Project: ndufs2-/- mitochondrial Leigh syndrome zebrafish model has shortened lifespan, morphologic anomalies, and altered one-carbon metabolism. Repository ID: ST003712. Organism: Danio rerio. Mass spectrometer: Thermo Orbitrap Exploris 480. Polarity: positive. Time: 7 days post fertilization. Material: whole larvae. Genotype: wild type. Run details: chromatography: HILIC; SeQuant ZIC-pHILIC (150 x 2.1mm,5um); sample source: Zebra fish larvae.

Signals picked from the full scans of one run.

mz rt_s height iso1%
508.016 584 9.3e5 -
511.011 584 4.0e5 -
203.070 584 2.8e5 -
670.992 584 2.7e5 -
525.031 584 2.4e5 -
591.983 584 2.0e5 -
571.013 584 1.7e5 -
1134.284 584 1.4e5 -
124.087 584 1.4e5 -
242.285 584 1.2e5 -
1081.924 584 1.1e5 -
168.077 584 9.9e4 -
156.113 584 9.2e4 -
960.994 584 8.3e4 -
962.246 586 9.9e5 -
158.013 586 7.7e5 -
200.184 586 8.3e4 -
214.253 586 8.3e4 -
213.099 587 5.3e5 -
962.330 587 4.7e5 -
195.123 587 3.3e5 -
340.082 587 2.3e5 -
846.294 587 9.7e4 -
198.160 587 9.4e4 -
157.097 587 6.8e4 -
243.073 588 4.5e5 -
781.020 588 1.6e5 -
422.037 588 1.3e5 -
732.555 588 8.1e4 -
151.116 588 8.1e4 -
173.092 588 7.7e4 -
815.702 588 7.1e4 -
192.051 590 1.7e5 -
159.113 590 1.3e5 -
508.018 591 4.1e5 -
887.842 591 1.5e5 -
567.971 591 1.5e5 -
1074.928 591 1.3e5 -
133.080 591 1.1e5 -
256.176 591 8.4e4 -
224.059 591 7.3e4 -
1142.126 593 8.4e5 40
1120.157 593 7.9e5 38
408.108 593 6.5e5 11
214.091 593 3.6e5 -
945.823 593 2.8e5 -
888.382 593 2.7e5 -
962.580 593 2.5e5 -
239.107 593 1.3e5 -
651.107 593 9.4e4 -
836.049 593 9.4e4 111
143.082 593 8.0e4 -
622.036 593 7.9e4 -
230.141 593 7.6e4 -
180.077 593 7.1e4 -
758.571 593 6.7e4 -
262.051 594 8.2e5 -
307.084 594 7.4e5 27
265.112 594 6.9e5 -
484.118 594 4.9e5 -
635.130 594 3.1e5 28
945.655 594 1.5e5 95
113.071 594 1.1e5 -
1164.108 594 1.0e5 -
669.080 594 8.7e4 -
331.154 594 7.4e4 -
170.166 594 6.8e4 -
169.098 594 6.8e4 -
150.113 596 1.1e6 -
1154.795 596 1.6e5 -
87.044 596 9.1e4 -
653.113 596 8.4e4 -
344.110 596 8.2e4 -
224.129 596 6.8e4 -
651.116 597 6.0e5 -
962.413 597 3.5e5 -
195.123 597 3.0e5 -
331.055 597 2.1e5 -
945.739 597 1.9e5 110
145.097 597 1.1e5 -
309.095 597 1.1e5 -
333.170 597 1.0e5 -
766.066 597 1.0e5 -
625.160 597 8.1e4 -
268.133 598 4.9e5 10
610.185 598 1.5e5 35
556.139 598 1.4e5 -
290.270 598 1.1e5 -
580.339 598 9.0e4 -
1031.260 598 7.6e4 -
657.124 600 2.5e5 -
250.052 600 2.0e5 -
673.098 600 1.6e5 -
649.934 600 1.4e5 -
671.915 600 1.2e5 -
180.087 600 1.1e5 -
637.118 600 9.8e4 -
248.036 600 8.5e4 -
144.066 600 8.4e4 -
679.106 600 7.1e4 -
687.890 600 6.9e4 -
170.129 601 1.4e6 -
403.133 601 3.3e5 15
404.026 601 3.0e5 -
551.968 601 2.7e5 -
567.942 601 2.1e5 -
176.140 601 2.1e5 -
589.911 601 1.6e5 -
110.071 601 1.5e5 -
285.070 601 8.9e4 -
589.953 601 7.6e4 -
589.924 601 7.1e4 -
573.938 603 1.7e5 -
590.091 603 1.7e5 -
142.948 603 1.1e5 -
281.100 603 7.7e4 -
158.922 603 7.2e4 -
144.928 604 9.0e4 -
573.950 604 6.8e4 -
259.093 604 6.8e4 -
277.104 606 2.3e5 -
230.965 606 1.6e5 -
715.967 606 1.1e5 -
131.118 606 8.8e4 -
147.077 607 7.1e5 -
945.823 607 2.0e5 -
246.939 607 1.2e5 -
99.055 607 1.2e5 -
205.155 607 1.0e5 -
114.092 607 9.4e4 -
177.087 608 1.3e5 -
263.088 610 9.5e5 11
117.102 610 6.0e5 6
160.061 610 2.7e5 -
328.932 610 9.0e4 -
397.103 610 8.6e4 -
665.909 610 8.5e4 -
946.157 610 8.2e4 -
100.076 611 4.5e5 -
235.093 611 1.4e5 -
224.957 611 7.2e4 -
627.941 613 8.0e5 17
343.055 613 4.0e5 -
187.001 613 3.5e5 -
208.983 613 2.6e5 -
224.042 613 1.5e5 -
649.923 613 1.2e5 -
245.077 613 1.2e5 -
228.196 613 9.4e4 -
202.998 613 8.4e4 -
467.998 613 6.9e4 -
747.891 613 6.7e4 -
142.939 614 7.0e5 -
278.863 614 6.7e5 -
327.081 614 4.6e5 -
174.887 614 2.9e5 -
206.651 614 1.5e5 -
220.916 614 1.5e5 -
221.008 614 1.3e5 -
252.978 614 1.2e5 -
450.889 614 1.1e5 -
868.141 614 9.6e4 -
236.890 614 9.2e4 -
164.009 614 8.5e4 -
429.013 614 8.5e4 -
455.845 614 8.4e4 -
146.981 614 8.2e4 -
509.265 614 7.9e4 -
970.243 614 7.8e4 -
133.028 614 7.4e4 -
417.109 614 7.2e4 -
176.962 614 7.1e4 -
276.965 614 6.8e4 -
158.913 616 5.6e5 -
257.933 616 1.5e5 -
249.072 616 1.4e5 -
215.081 616 1.3e5 -
137.983 616 1.3e5 -
273.907 616 6.7e4 -
294.836 617 3.3e5 -
398.812 617 2.4e5 -
310.810 617 6.7e4 -
262.889 618 4.9e5 -
414.786 618 1.8e5 -
152.057 618 1.2e5 -
355.020 620 9.2e5 7
377.002 620 1.5e5 -
382.838 620 1.5e5 -
164.128 620 1.0e5 -
392.976 620 8.1e4 -
518.762 620 7.1e4 -
444.033 621 1.2e6 10
606.086 621 7.9e5 17
628.068 621 2.1e5 24
466.015 621 1.4e5 -
124.087 621 1.2e5 -
295.103 621 8.8e4 -
244.014 621 7.9e4 -
650.050 621 7.8e4 -
644.042 621 7.8e4 -
134.045 623 1.1e5 -
300.844 623 6.7e4 -
291.083 624 2.5e5 -
313.065 624 1.9e5 -
164.921 624 1.7e5 -
329.039 624 1.1e5 -
381.151 624 1.1e5 -
136.062 626 8.3e5 -
180.895 626 1.9e5 -
307.020 626 1.6e5 -
267.027 626 1.5e5 -
169.050 626 1.4e5 -
302.064 626 1.1e5 -
285.038 626 1.1e5 -
169.134 626 1.0e5 -
211.137 626 1.0e5 -
196.869 626 8.7e4 -
547.973 629 1.4e6 -
502.004 629 1.4e6 -
262.051 630 2.4e5 -
887.997 630 1.6e5 -
888.305 630 1.5e5 -
1154.495 630 1.3e5 -
888.536 630 9.4e4 -
212.954 630 8.6e4 -
648.878 630 6.7e4 -
544.944 631 7.6e4 -
208.170 633 2.3e5 -
184.063 633 2.1e5 -
166.052 633 1.5e5 -
674.929 633 1.1e5 -
566.884 633 8.1e4 -
598.994 633 7.7e4 -
546.939 633 7.4e4 -
522.933 634 6.1e5 -
523.973 634 5.2e5 15
565.983 634 5.1e5 19
990.916 634 3.8e5 28
544.902 634 3.4e5 12
604.923 634 2.7e5 -
968.947 634 2.1e5 -
563.950 634 1.9e5 -
248.077 634 1.8e5 -
158.013 634 1.6e5 -
569.955 634 1.3e5 -
1012.884 634 1.2e5 48
568.921 634 1.2e5 -
990.930 634 1.2e5 -
97.028 634 9.8e4 -
564.988 634 8.2e4 -
560.889 634 8.0e4 -
550.910 634 8.0e4 -
1034.881 634 7.2e4 -
664.863 634 6.7e4 -
528.928 636 8.5e5 12
528.941 636 4.6e5 -
544.915 636 3.0e5 -
626.905 636 1.3e5 -
1012.898 636 1.2e5 43
372.949 636 1.2e5 -
648.888 636 1.2e5 -
166.055 636 8.6e4 -
584.895 636 8.3e4 -
185.059 637 2.0e5 -
566.897 637 1.2e5 -
887.842 637 1.2e5 -
550.923 637 1.1e5 -
184.065 637 1.0e5 -
566.926 637 7.4e4 -
854.125 637 6.6e4 -
306.076 640 6.7e5 11
194.103 640 1.0e5 -
315.081 641 1.1e6 12
365.050 641 6.1e5 13
192.123 641 2.9e5 -
403.133 641 2.6e5 -
175.144 641 2.3e5 -
989.932 641 9.9e4 -
387.032 641 9.9e4 -
698.974 641 8.9e4 -
967.963 641 8.1e4 -
153.041 641 6.8e4 -
1011.915 641 6.6e4 -
89.071 643 8.6e5 -
136.062 643 7.8e5 -
888.073 643 2.7e5 -
609.940 643 8.3e4 -
729.073 643 7.3e4 -
742.204 643 7.2e4 -
505.975 644 8.3e5 10
527.944 644 5.8e5 9
546.989 644 4.4e5 13
527.957 644 2.2e5 -
543.918 644 1.8e5 -
315.068 644 1.7e5 -
124.087 644 1.3e5 -
406.147 644 1.3e5 -
228.233 644 1.2e5 -
274.041 644 1.2e5 -
603.939 644 1.1e5 -
331.055 644 9.7e4 -
549.926 644 9.2e4 -
565.900 644 9.0e4 -
297.007 644 8.8e4 -
275.025 644 8.4e4 -
565.000 646 3.6e5 15
521.949 646 2.6e5 -
236.999 646 1.7e5 -
543.931 646 1.6e5 -
252.973 646 1.2e5 -
522.989 646 1.1e5 -
647.903 646 8.4e4 -
697.990 646 8.3e4 -
625.921 646 7.6e4 -
543.960 646 7.1e4 -
988.947 646 6.7e4 -
746.100 647 1.3e6 20
194.118 647 4.3e5 -
768.082 647 1.6e5 -
172.108 649 9.5e4 -
549.939 649 7.1e4 -
330.074 650 9.0e4 -
1073.193 651 1.8e5 41
341.004 651 6.7e4 -
207.160 653 1.3e5 -
143.118 653 1.2e5 -
126.092 653 8.5e4 -
171.150 654 1.3e6 -
161.129 654 8.1e5 8
204.148 654 1.2e5 -
961.661 654 7.9e4 -
400.942 654 7.5e4 -
176.140 656 2.9e5 -
146.165 657 1.9e5 -
142.948 659 1.2e5 -
384.968 659 8.3e4 -
180.904 662 1.2e5 -
158.922 662 1.0e5 -
266.160 662 8.8e4 -
523.999 663 1.1e6 -
220.926 663 7.3e4 -
227.655 666 2.5e5 23
298.188 666 1.3e5 -
152.057 669 1.4e5 -
605.919 669 1.1e5 -
605.906 669 8.3e4 -
962.079 670 2.2e5 -
440.288 670 1.6e5 -
687.909 670 1.5e5 -
589.945 670 1.3e5 -
545.981 672 1.3e6 11
220.647 672 1.3e6 21
605.005 672 1.2e6 16
567.950 672 4.4e5 14
567.963 672 4.2e5 12
315.081 672 3.9e5 10
643.945 672 3.2e5 -
583.937 672 2.8e5 -
194.139 672 2.5e5 -
601.935 672 2.1e5 -
665.927 672 1.9e5 -
583.924 672 1.6e5 -
527.958 672 1.6e5 -
136.112 672 1.5e5 -
214.647 672 1.5e5 -
403.133 672 1.4e5 -
160.046 672 1.3e5 -
431.936 672 1.2e5 -
583.966 672 9.7e4 -
466.114 672 6.8e4 -
586.995 673 1.2e6 19
585.961 673 6.9e5 14
136.062 673 6.0e5 -
561.955 673 4.3e5 15
1068.959 673 2.4e5 38
199.039 673 2.2e5 -
152.057 673 2.1e5 -
524.996 673 2.1e5 -
561.946 673 1.9e5 -
1046.991 673 1.8e5 -
167.049 673 1.6e5 -
1090.944 673 1.3e5 -
562.995 673 1.3e5 27
607.943 673 1.2e5 -
638.016 673 1.2e5 -
1090.927 673 1.1e5 -
376.908 673 9.0e4 -
581.005 673 8.8e4 -
183.062 675 1.3e6 -
201.072 675 3.9e5 -
293.099 675 1.6e5 -
623.917 675 1.1e5 -
605.947 675 9.6e4 -
524.012 675 9.0e4 -
523.989 675 6.8e4 -
1049.176 676 1.9e5 -
1032.171 676 8.0e4 -
607.978 676 7.6e4 -
185.129 677 3.9e5 22
703.883 677 8.1e4 -
